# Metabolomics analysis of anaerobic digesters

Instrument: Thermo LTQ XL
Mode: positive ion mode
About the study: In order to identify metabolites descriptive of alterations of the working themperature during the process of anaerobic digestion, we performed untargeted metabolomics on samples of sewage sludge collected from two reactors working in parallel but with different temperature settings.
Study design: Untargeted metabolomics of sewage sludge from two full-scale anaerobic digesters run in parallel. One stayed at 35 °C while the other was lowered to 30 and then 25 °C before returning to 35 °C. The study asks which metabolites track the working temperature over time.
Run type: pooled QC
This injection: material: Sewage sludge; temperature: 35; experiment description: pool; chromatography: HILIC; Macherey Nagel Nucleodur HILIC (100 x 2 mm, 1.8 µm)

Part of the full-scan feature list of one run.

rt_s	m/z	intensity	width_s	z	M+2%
545	167.964	7.6e3	13	-	-
546	574.318	8.1e3	15	-	-
546	406.202	7.6e3	13	-	-
547	153.090	4.6e4	47	-	-
547	325.073	3.4e4	16	-	-
547	286.121	2.4e4	21	-	-
547	139.050	9.5e3	5	-	-
547	392.315	7.8e3	8	-	-
548	140.001	2.1e5	37	-	-
548	233.149	1.2e5	9	1	-
548	563.350	1.5e4	14	-	-
548	146.094	1.4e4	13	-	-
548	289.112	1.1e4	38	-	-
549	288.191	1.5e4	40	-	-
549	499.373	9.4e3	32	-	-
549	354.941	8.4e3	5	-	-
550	621.392	1.8e4	25	-	-
550	162.148	1.7e4	8	-	-
550	60.057	1.2e4	22	-	-
550	206.991	8.7e3	21	-	-
550	198.950	8.0e3	21	-	-
550	117.113	1.0e5	24	-	-
550	116.081	9.2e3	13	-	-
550	251.106	8.4e3	5	-	-
550	665.419	7.7e3	7	-	-
551	182.081	5.3e4	13	-	-
551	631.856	1.8e4	20	-	-
551	573.815	1.1e4	16	-	-
551	204.015	9.1e3	10	-	-
551	221.095	8.9e3	9	-	-
552	98.975	8.1e3	13	-	-
553	621.893	1.5e4	7	-	-
553	595.828	1.1e4	12	-	-
553	642.322	9.1e3	22	-	-
553	607.376	8.8e3	7	-	-
553	131.162	7.5e3	8	-	-
554	268.099	1.6e4	9	-	-
554	523.302	1.6e4	41	-	-
554	291.084	1.3e4	6	-	-
555	60.044	3.6e5	4	-	-
555	164.106	2.1e4	12	-	-
555	195.043	1.3e4	22	-	-
555	585.363	1.3e4	25	2	-
555	370.998	1.2e4	20	-	-
555	222.005	9.4e3	28	-	-
555	124.086	9.0e3	16	-	-
555	324.061	7.7e3	11	-	-
556	150.058	5.0e4	13	-	-
556	288.117	1.5e4	22	-	-
556	286.099	1.4e4	14	-	-
556	286.127	9.1e3	8	-	-
556	391.284	8.5e3	34	-	-
557	181.028	1.7e5	79	-	-
557	632.359	1.1e4	26	-	-
558	359.229	2.0e4	17	-	-
558	114.892	1.1e4	29	-	-
558	193.142	9.0e3	15	-	-
558	675.883	8.0e3	4	-	-
558	200.018	7.9e3	4	-	-
559	203.139	1.5e5	10	-	-
559	335.110	1.9e4	16	-	-
559	114.091	1.4e4	44	-	-
559	643.406	1.2e4	25	-	-
559	81.044	9.4e3	13	-	-
559	247.166	8.7e3	18	-	-
559	665.921	7.6e3	7	-	-
559	286.123	1.8e4	8	-	-
559	217.004	1.5e4	17	-	-
559	654.373	9.5e3	23	-	-
559	223.107	8.8e3	8	-	-
559	183.047	7.5e3	15	-	-
560	325.072	3.9e4	10	-	-
560	617.841	1.1e4	18	-	-
561	664.336	1.6e4	13	-	-
561	60.349	8.8e3	54	-	-
562	653.871	1.5e4	17	-	-
562	345.170	1.2e4	21	-	-
562	607.376	1.2e4	5	2	-
562	237.978	9.5e3	4	-	-
562	411.321	9.0e3	15	-	-
563	165.109	9.5e4	8	-	-
563	112.895	1.9e4	31	-	-
563	180.978	1.3e4	52	-	-
563	675.883	1.2e4	20	-	-
563	354.941	1.2e4	25	-	-
563	629.390	1.0e4	13	-	-
563	158.985	9.5e3	34	-	-
564	164.106	3.3e4	8	-	-
566	158.996	8.3e4	22	-	-
567	379.136	3.5e4	9	-	-
567	297.991	2.2e4	33	-	-
567	676.387	1.1e4	9	-	-
567	274.274	7.7e3	11	-	-
568	60.044	3.5e5	13	-	-
568	179.048	6.3e4	22	-	-
568	120.966	3.1e4	48	-	-
568	268.097	3.0e4	5	-	-
568	665.420	2.3e4	4	-	-
568	98.975	1.2e4	8	-	-
568	406.202	1.1e4	12	-	-
568	345.213	1.1e4	13	-	-
568	254.157	7.4e3	7	-	-
569	60.044	3.2e5	5	-	-
569	74.096	1.4e5	90	-	-
569	196.952	9.3e4	52	-	-
569	287.036	8.7e4	13	1	11
569	170.128	8.3e4	30	-	-
569	218.033	3.8e4	45	-	-
569	199.039	3.2e4	68	-	-
569	237.090	1.4e4	12	-	-
569	266.157	1.4e4	18	-	-
569	398.002	1.2e4	23	-	-
569	317.218	1.0e4	20	-	-
569	334.073	9.8e3	9	-	-
569	402.233	7.9e3	10	-	-
569	686.850	7.8e3	10	-	-
569	237.979	7.7e3	13	-	-
570	158.012	3.8e4	29	-	-
570	326.066	3.6e4	13	-	-
570	189.123	2.6e4	14	-	-
570	294.929	2.0e4	33	-	-
570	324.992	1.6e4	16	-	-
570	350.069	1.2e4	6	-	-
570	320.181	1.2e4	7	-	-
570	246.145	1.1e4	16	-	-
570	167.110	1.0e4	8	-	-
570	372.347	9.8e3	4	-	-
570	256.939	9.4e3	22	-	-
570	665.921	8.9e3	10	-	-
570	267.172	7.6e3	11	-	-
571	64.015	1.4e5	37	-	-
571	219.017	7.6e4	46	-	-
571	164.114	3.0e4	12	-	-
571	304.063	2.7e4	15	-	-
571	330.042	2.2e4	23	-	-
571	286.123	2.1e4	4	-	-
571	348.053	1.7e4	29	-	-
571	316.985	1.7e4	23	-	-
571	86.096	1.6e4	13	-	-
571	164.099	9.0e3	12	-	-
571	56.049	8.3e3	10	-	-
572	123.091	2.1e5	35	-	-
572	136.940	1.9e5	34	-	-
572	88.075	1.2e5	33	-	-
572	364.285	3.1e4	12	-	-
572	77.071	9.6e3	13	-	-
574	697.897	1.4e4	19	-	-
574	112.896	1.2e4	13	-	-
574	286.129	1.0e4	9	-	-
574	321.130	8.3e3	14	-	-
575	223.074	1.8e4	13	-	-
575	315.031	1.4e4	21	-	-
575	502.373	1.2e4	5	-	-
575	220.075	1.1e4	13	-	-
576	200.026	1.8e4	9	-	-
576	423.162	1.7e4	18	-	-
576	98.975	1.7e4	9	-	-
576	256.964	1.4e4	26	-	-
576	372.249	1.0e4	5	-	-
576	140.001	1.7e5	7	-	-
576	165.109	1.4e5	15	-	-
576	325.073	6.1e4	15	-	-
576	201.026	3.4e4	59	-	-
576	138.938	2.1e4	22	-	-
576	479.276	2.0e4	25	-	-
576	286.098	1.7e4	12	-	-
576	431.305	9.2e3	9	-	-
577	64.015	1.5e5	23	-	-
577	192.141	7.0e4	49	1	-
577	219.134	6.8e4	15	-	-
577	286.120	3.3e4	36	-	-
577	145.108	3.3e4	11	-	-
577	286.106	3.1e4	5	-	-
577	288.117	2.8e4	13	-	-
577	59.059	2.5e4	5	-	-
577	256.973	2.5e4	31	-	-
577	112.895	2.2e4	33	-	-
577	164.115	2.1e4	18	-	-
577	183.047	1.5e4	19	-	-
577	286.128	1.2e4	11	-	-
577	104.107	1.1e4	30	-	-
577	302.195	1.1e4	5	-	-
577	345.213	1.0e4	8	-	-
577	164.140	9.5e3	24	-	-
577	240.999	8.6e3	25	-	-
577	719.912	8.3e3	10	-	-
577	687.934	8.1e3	10	-	-
578	326.068	3.8e4	21	-	-
578	324.060	1.2e4	15	-	-
578	324.076	1.1e4	8	-	-
579	430.302	3.5e4	11	-	-
579	435.250	1.4e4	30	-	-
579	166.113	1.1e4	38	-	-
579	253.118	9.8e3	7	-	-
579	410.205	9.5e3	6	-	-
579	166.113	8.0e3	12	-	-
580	325.072	5.6e4	8	-	-
580	467.188	2.0e4	13	-	-
580	523.302	1.6e4	15	-	-
580	290.170	1.5e4	14	-	-
